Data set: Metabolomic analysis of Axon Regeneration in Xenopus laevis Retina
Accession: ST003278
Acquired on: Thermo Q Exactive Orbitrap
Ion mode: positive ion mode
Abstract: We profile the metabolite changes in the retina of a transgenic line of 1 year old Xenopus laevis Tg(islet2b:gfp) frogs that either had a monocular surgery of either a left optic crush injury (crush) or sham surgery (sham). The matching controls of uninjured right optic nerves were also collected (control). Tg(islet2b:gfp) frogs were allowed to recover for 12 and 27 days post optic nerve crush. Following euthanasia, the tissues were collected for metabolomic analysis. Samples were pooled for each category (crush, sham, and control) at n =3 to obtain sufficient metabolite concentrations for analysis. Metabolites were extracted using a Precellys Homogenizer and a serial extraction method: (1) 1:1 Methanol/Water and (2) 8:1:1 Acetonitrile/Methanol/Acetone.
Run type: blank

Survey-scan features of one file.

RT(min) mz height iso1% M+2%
2.58 223.1536 9.4e4 - -
2.58 417.2081 9.2e4 - -
2.58 129.1385 8.5e4 - -
2.58 665.4652 8.3e4 - -
2.58 298.1854 7.5e4 - -
2.58 428.2128 7.0e4 - -
2.58 126.1277 6.3e4 - -
2.62 495.0896 5.3e5 34 -
2.62 342.1011 5.1e5 - -
2.62 576.4096 4.6e5 35 -
2.62 301.0746 4.5e5 - -
2.62 296.2941 4.0e5 - -
2.62 620.4358 3.9e5 30 -
2.62 476.3057 3.3e5 24 -
2.62 270.2787 3.3e5 - -
2.62 349.1826 3.1e5 - -
2.62 371.0916 3.0e5 - -
2.62 546.3991 2.8e5 26 -
2.62 304.2477 2.8e5 - -
2.62 284.3226 2.7e5 - -
2.62 366.2914 2.6e5 - -
2.62 271.1511 2.5e5 - -
2.62 326.3775 2.5e5 - -
2.62 279.1004 2.4e5 - -
2.62 708.4883 2.3e5 32 -
2.62 341.2654 2.3e5 - -
2.62 408.2442 2.3e5 - -
2.62 502.3728 2.1e5 - -
2.62 284.3219 1.8e5 - -
2.62 327.2500 1.7e5 - -
2.62 458.3467 1.5e5 - -
2.62 421.0473 1.5e5 - -
2.62 347.3132 1.5e5 - -
2.62 228.2318 1.5e5 - -
2.62 405.0525 1.4e5 - -
2.62 289.1406 1.4e5 - -
2.62 705.1340 1.3e5 - -
2.62 391.1926 1.3e5 - -
2.62 597.1305 1.3e5 - -
2.62 389.1768 1.3e5 - -
2.62 132.1018 1.3e5 - -
2.62 91.0545 1.3e5 - -
2.62 259.1510 1.2e5 - -
2.62 587.1156 1.2e5 - -
2.62 100.0872 1.2e5 - -
2.62 332.2708 1.1e5 - -
2.62 295.0784 1.1e5 - -
2.62 722.5034 1.0e5 - -
2.62 107.0606 1.0e5 - -
2.62 343.0450 1.0e5 - -
2.62 742.4487 1.0e5 - -
2.62 327.2561 9.7e4 - -
2.62 438.3780 9.0e4 - -
2.62 400.1816 8.7e4 - -
2.62 414.3207 8.6e4 - -
2.62 352.1928 8.3e4 - -
2.62 117.1024 7.5e4 - -
2.62 612.3675 6.4e4 - -
2.62 229.2715 6.4e4 - -
2.64 532.3834 4.7e5 - -
2.64 328.2323 4.0e5 - -
2.64 354.1884 3.9e5 - -
2.64 347.1301 2.8e5 23 -
2.64 297.2460 2.6e5 - -
2.64 239.1484 2.5e5 - -
2.64 403.1926 2.3e5 - -
2.64 155.1540 2.2e5 - -
2.64 460.2755 2.1e5 - -
2.64 400.3050 2.0e5 - -
2.64 366.2844 1.5e5 - -
2.64 527.0795 1.3e5 - -
2.64 678.4777 1.3e5 - -
2.64 337.2770 1.2e5 - -
2.64 368.1766 1.1e5 - -
2.64 310.2216 1.1e5 - -
2.64 257.1783 1.0e5 - -
2.64 512.0880 1.0e5 - -
2.64 319.2833 9.4e4 - -
2.64 296.2063 9.0e4 - -
2.64 480.3522 9.0e4 - -
2.64 392.2129 8.9e4 - -
2.64 130.1226 8.6e4 - -
2.64 721.1286 5.4e4 - -
2.67 96.0560 4.4e5 - -
2.67 364.3413 4.2e5 - -
2.67 378.3570 2.0e5 - -
2.67 351.3291 1.5e5 - -
2.67 337.3134 1.5e5 - -
2.67 225.1886 6.6e4 - -
2.67 70.0658 6.6e4 - -
2.67 280.1904 5.3e4 - -
2.69 238.1645 5.3e4 - -
2.71 82.0423 1.3e5 - -
2.73 279.0853 3.1e5 27 -
2.75 149.1171 2.3e5 - -
2.75 279.1010 1.8e5 - -
2.75 389.2565 1.4e5 - -
2.75 403.0813 1.3e5 - -
2.75 440.2668 1.1e5 - -
2.75 219.0566 9.4e4 - -
2.75 285.2097 8.4e4 - -
2.75 190.1071 7.3e4 - -
2.75 114.1108 6.2e4 - -
2.75 310.2580 4.9e4 - -
2.77 174.1850 3.5e5 - -
2.77 284.3224 3.2e5 - -
2.77 291.2158 3.0e5 - -
2.77 136.0616 2.1e5 - -
2.77 372.2584 1.8e5 - -
2.77 271.1511 1.5e5 - -
2.77 79.0422 1.5e5 - -
2.77 206.1020 1.3e5 - -
2.77 283.1745 8.2e4 - -
2.77 213.1523 6.8e4 - -
2.77 139.0864 6.6e4 - -
2.77 324.2373 6.1e4 - -
2.77 131.0637 5.8e4 - -
2.79 83.0531 2.1e5 - -
2.79 83.0740 6.6e4 - -
2.84 238.2009 1.5e5 - -
2.84 130.0862 1.2e5 - -
2.84 110.0715 9.0e4 - -
2.84 448.3623 8.5e4 - -
2.84 242.2473 7.4e4 - -
2.84 144.1017 5.5e4 - -
2.86 71.0246 3.9e5 - -
2.86 115.1231 1.5e5 - -
2.86 138.0912 1.1e5 - -
2.86 143.0813 4.3e4 - -
2.88 83.0405 2.0e5 - -
2.88 202.0556 1.1e5 - -
2.88 352.1930 7.0e4 - -
2.88 352.2322 6.5e4 - -
2.88 199.1690 5.5e4 - -
2.88 388.3930 5.0e4 - -
2.88 324.1605 5.0e4 - -
2.90 340.3930 5.8e4 - -
2.90 223.0144 4.7e4 - -
2.92 83.0566 3.4e5 - -
2.92 279.1018 1.2e5 - -
2.92 91.0545 1.2e5 - -
2.92 186.1850 8.9e4 - -
2.92 215.9830 5.8e4 - -
2.92 480.3522 5.8e4 - -
2.92 202.0280 5.5e4 - -
2.92 180.1744 5.1e4 - -
2.92 214.2162 4.7e4 - -
2.94 346.3097 5.0e5 - -
2.94 318.2786 2.6e5 - -
2.94 338.2601 1.6e5 - -
2.94 270.3149 1.5e5 - -
2.94 242.2838 1.4e5 - -
2.94 312.2161 1.4e5 - -
2.94 374.3409 1.2e5 - -
2.94 321.2919 1.1e5 - -
2.94 234.2041 6.9e4 - -
2.94 287.3404 6.7e4 - -
2.94 665.4651 6.6e4 - -
2.94 352.2524 6.6e4 - -
2.94 367.2947 5.9e4 - -
2.94 286.2733 5.3e4 - -
2.96 120.0557 4.0e5 - -
2.96 348.3254 3.0e5 - -
2.96 368.4244 2.6e5 - -
2.96 79.0296 2.3e5 - -
2.96 148.0966 2.2e5 - -
2.96 361.1456 1.9e5 - -
2.96 564.3580 1.1e5 - -
2.96 286.5655 7.5e4 - -
2.96 709.4912 6.6e4 - -
2.96 128.1263 6.2e4 - -
2.96 226.0851 5.8e4 - -
2.96 167.0548 5.3e4 - -
2.96 196.1258 5.1e4 - -
2.98 284.4584 5.6e4 - -
3.03 284.3412 1.7e5 - -
3.03 238.1645 6.2e4 - -
3.05 86.0242 1.2e5 - -
3.05 200.2369 8.9e4 - -
3.05 236.1852 7.4e4 - -
3.05 180.1592 7.1e4 - -
3.05 292.2837 6.1e4 - -
3.05 153.1020 4.7e4 - -
3.05 202.1798 4.2e4 - -
3.07 279.0646 2.5e5 43 -
3.07 286.0641 2.2e5 - -
3.07 193.1432 2.2e5 - -
3.07 202.0557 1.6e5 - -
3.07 252.0191 1.2e5 - -
3.07 349.3287 9.2e4 - -
3.07 305.2677 8.8e4 - -
3.07 226.9593 7.7e4 - -
3.07 258.3060 6.9e4 - -
3.07 211.1730 5.4e4 - -
3.07 158.1174 5.4e4 - -
3.09 233.2008 5.3e5 - -
3.09 320.2886 4.8e5 - -
3.09 284.3388 3.8e5 21 -
3.09 258.2787 3.6e5 24 -
3.09 256.2629 3.0e5 - -
